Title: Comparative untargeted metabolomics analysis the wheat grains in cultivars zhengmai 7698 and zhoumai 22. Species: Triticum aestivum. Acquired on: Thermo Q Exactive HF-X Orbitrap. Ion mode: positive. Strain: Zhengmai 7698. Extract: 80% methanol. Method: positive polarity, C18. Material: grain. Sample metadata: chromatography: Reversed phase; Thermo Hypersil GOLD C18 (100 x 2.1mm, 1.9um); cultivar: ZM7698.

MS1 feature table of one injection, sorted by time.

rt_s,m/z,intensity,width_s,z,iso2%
561,162.1359,4.5e6,10,-,-
561,126.0915,4.0e6,6,-,-
561,165.1275,1.3e7,11,-,-
561,498.3457,1.0e7,4,-,-
561,459.2480,9.6e6,5,-,-
561,185.1731,8.9e6,10,-,-
561,111.0807,8.0e6,11,-,-
561,580.2920,5.7e6,6,-,-
561,368.2087,4.9e6,15,-,-
561,301.0751,4.0e6,3,-,-
562,128.1071,2.8e7,5,1,-
562,179.1796,1.9e7,10,-,-
562,443.3344,1.5e7,14,1,-
562,350.2358,1.4e7,13,-,-
562,570.5046,9.6e6,5,1,-
562,1279.9129,9.4e6,4,-,-
562,213.2046,5.3e6,10,-,-
562,447.3835,5.2e6,9,-,-
562,115.0544,5.0e6,11,-,-
562,217.1955,4.1e6,4,-,-
562,263.1584,4.1e6,3,-,-
562,487.3607,1.2e7,13,-,-
562,934.5089,3.4e6,22,-,-
562,411.3622,1.9e7,13,-,-
562,193.1590,1.6e7,11,-,-
562,628.4976,6.4e6,11,-,-
562,500.1907,5.7e6,10,-,-
562,264.2334,4.1e6,4,-,-
562,517.3686,3.7e6,10,-,-
563,303.2280,1.7e7,12,-,-
563,280.2346,1.7e7,5,-,-
563,292.2627,1.2e7,10,-,-
563,302.1902,1.2e7,4,-,-
563,139.1117,9.7e6,12,-,-
563,107.0858,9.3e6,9,-,-
563,541.3348,8.3e6,4,-,-
563,802.0450,7.6e6,5,-,-
563,621.2386,6.5e6,6,-,-
563,235.2420,4.9e6,5,-,-
563,302.2835,2.5e7,3,-,-
563,339.2502,2.2e7,6,1,-
563,280.2870,1.9e7,9,-,-
563,615.4984,1.5e7,17,-,-
563,302.1780,1.3e7,2,-,-
563,280.2980,1.2e7,3,-,-
563,247.2335,7.9e6,13,-,-
563,348.2378,1.8e7,14,1,-
563,366.2216,5.3e6,14,-,-
563,134.1046,3.6e6,10,-,-
564,547.5197,1.7e7,4,1,-
564,336.2215,6.4e6,12,-,-
564,501.1958,4.1e6,5,-,-
564,569.5014,4.1e6,3,-,-
564,689.2265,4.0e6,5,-,-
564,520.2647,3.9e6,5,-,-
564,457.2327,1.5e7,5,-,-
564,576.5069,1.4e7,17,-,-
564,782.6537,7.8e6,17,-,-
564,303.6503,7.1e6,3,-,-
564,300.8496,6.6e6,6,-,-
564,491.2762,4.4e6,4,-,-
564,251.2368,3.9e6,10,-,-
564,547.2353,3.5e6,5,-,-
564,133.1013,1.9e7,3,-,-
564,221.6405,1.0e7,3,-,-
564,303.2225,8.1e6,3,-,-
564,616.5021,6.6e6,15,-,-
564,782.5016,6.5e6,8,-,-
565,280.3025,8.5e6,3,-,-
565,302.1609,5.9e6,3,-,-
565,302.2879,2.5e7,3,1,-
565,432.2036,1.4e7,14,-,-
565,479.2150,7.2e6,5,-,-
565,469.3658,6.7e6,11,1,-
566,302.1792,8.6e6,3,-,-
566,458.2352,3.9e6,4,-,-
566,449.3031,5.7e6,5,1,-
566,577.5101,4.3e6,16,-,-
566,941.5302,3.5e6,5,-,-
567,351.2209,1.1e7,6,-,-
567,336.7469,1.0e7,4,2,-
567,718.5292,8.6e6,14,-,-
567,1013.6017,5.5e6,9,-,-
567,596.4349,4.3e6,4,-,-
567,409.2032,3.8e6,6,-,-
567,335.1664,3.7e6,6,-,-
567,476.3754,3.4e6,3,2,-
567,317.2063,1.6e7,5,-,-
567,499.1284,8.4e6,5,1,-
567,461.2185,5.4e6,5,-,-
567,504.3060,4.1e6,5,-,-
567,434.3472,3.8e6,9,-,-
567,633.4701,3.4e6,5,-,-
568,445.2537,2.5e7,5,1,-
568,655.4908,1.6e7,11,-,-
568,372.3107,1.3e7,5,1,-
568,465.3340,9.1e6,9,1,-
568,423.2588,6.0e6,5,1,-
568,587.9007,5.6e6,5,2,-
568,677.4731,5.1e6,3,-,-
